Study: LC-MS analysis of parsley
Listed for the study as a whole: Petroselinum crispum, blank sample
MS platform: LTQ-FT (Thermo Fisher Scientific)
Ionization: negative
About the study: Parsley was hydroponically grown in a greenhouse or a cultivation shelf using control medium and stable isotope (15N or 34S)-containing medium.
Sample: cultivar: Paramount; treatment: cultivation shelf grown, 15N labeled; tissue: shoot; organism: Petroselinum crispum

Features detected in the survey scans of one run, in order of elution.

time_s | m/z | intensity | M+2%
2475 | 731.2765 | 2.9e4 | -
2475 | 791.3345 | 2.7e4 | -
2475 | 577.2504 | 2.2e4 | -
2477 | 371.0982 | 1.2e5 | -
2477 | 517.1564 | 8.2e4 | 5
2477 | 825.3399 | 3.9e4 | -
2477 | 565.2501 | 2.8e4 | -
2477 | 867.3506 | 2.7e4 | -
2479 | 475.2185 | 3.0e4 | -
2481 | 491.1770 | 4.7e4 | -
2481 | 551.2347 | 4.2e4 | -
2481 | 433.1352 | 2.3e4 | -
2483 | 471.2083 | 2.9e4 | -
2485 | 681.1669 | 5.7e4 | -
2485 | 785.2507 | 2.3e4 | -
2485 | 589.2500 | 2.1e4 | -
2487 | 465.2343 | 2.6e4 | -
2489 | 463.2187 | 8.4e4 | -
2489 | 679.1513 | 7.8e4 | -
2489 | 609.1462 | 6.7e4 | -
2489 | 439.2185 | 3.9e4 | -
2491 | 757.2771 | 5.6e4 | -
2491 | 547.1260 | 5.0e4 | -
2491 | 607.2609 | 3.7e4 | -
2493 | 381.1920 | 6.2e4 | -
2493 | 809.2876 | 2.7e4 | -
2493 | 433.2079 | 2.6e4 | -
2495 | 765.3189 | 8.8e4 | 14
2495 | 545.2245 | 4.4e4 | -
2495 | 641.3029 | 3.3e4 | -
2495 | 1037.3742 | 2.9e4 | -
2495 | 935.2470 | 2.3e4 | -
2495 | 303.0908 | 2.1e4 | -
2496 | 791.3361 | 1.0e5 | -
2496 | 707.2929 | 9.2e4 | -
2496 | 493.1929 | 8.2e4 | -
2496 | 657.2768 | 8.1e4 | -
2496 | 713.3033 | 3.7e4 | -
2496 | 877.3358 | 3.3e4 | -
2496 | 1089.3853 | 3.1e4 | -
2496 | 561.1467 | 3.0e4 | -
2496 | 805.2569 | 2.2e4 | -
2499 | 629.1916 | 5.9e4 | -
2499 | 365.0516 | 3.3e4 | -
2499 | 1009.4889 | 2.1e4 | -
2501 | 705.2620 | 1.0e5 | -
2501 | 871.3256 | 6.0e4 | -
2501 | 130.2409 | 3.9e4 | -
2501 | 690.9515 | 2.5e4 | -
2501 | 614.1861 | 2.4e4 | -
2501 | 1047.4186 | 2.3e4 | -
2501 | 861.4141 | 2.1e4 | -
2503 | 505.1934 | 9.0e4 | -
2503 | 469.1357 | 7.0e4 | -
2503 | 689.1500 | 3.9e4 | -
2503 | 651.2503 | 2.8e4 | -
2503 | 823.3257 | 2.5e4 | -
2506 | 827.2635 | 6.5e4 | -
2506 | 704.1058 | 4.7e4 | -
2506 | 690.9793 | 3.6e4 | -
2506 | 325.0848 | 3.4e4 | -
2506 | 717.2623 | 3.3e4 | -
2506 | 673.1758 | 3.2e4 | -
2506 | 1125.8855 | 2.9e4 | -
2506 | 651.1439 | 2.6e4 | -
2506 | 941.3903 | 2.6e4 | -
2506 | 501.1625 | 2.6e4 | -
2506 | 459.1878 | 2.3e4 | -
2506 | 845.0841 | 2.3e4 | -
2506 | 1015.2533 | 2.2e4 | -
2508 | 739.2112 | 4.8e4 | -
2508 | 1120.6304 | 4.6e4 | -
2508 | 1124.1286 | 4.2e4 | -
2508 | 675.1522 | 4.1e4 | -
2508 | 614.2054 | 3.8e4 | -
2508 | 1122.3763 | 3.7e4 | -
2508 | 777.3201 | 3.2e4 | -
2508 | 552.7859 | 3.2e4 | -
2508 | 887.2483 | 2.7e4 | -
2508 | 651.2444 | 2.6e4 | -
2508 | 651.3846 | 2.5e4 | -
2508 | 849.3780 | 2.5e4 | -
2508 | 871.4205 | 2.5e4 | -
2508 | 911.2858 | 2.4e4 | -
2508 | 1381.9049 | 2.3e4 | -
2508 | 650.9975 | 2.2e4 | -
2508 | 863.4302 | 2.2e4 | -
2510 | 799.2686 | 7.8e4 | 28
2510 | 327.0975 | 7.2e4 | -
2510 | 964.8352 | 6.9e4 | -
2510 | 962.2571 | 6.2e4 | -
2510 | 750.2100 | 6.2e4 | -
2510 | 967.4271 | 5.6e4 | -
2510 | 652.2143 | 5.4e4 | -
2510 | 612.6512 | 5.3e4 | -
2510 | 845.3480 | 4.4e4 | -
2510 | 560.3270 | 4.4e4 | -
2510 | 1031.2163 | 3.5e4 | -
2510 | 675.7542 | 3.4e4 | -
2510 | 518.8403 | 3.2e4 | -
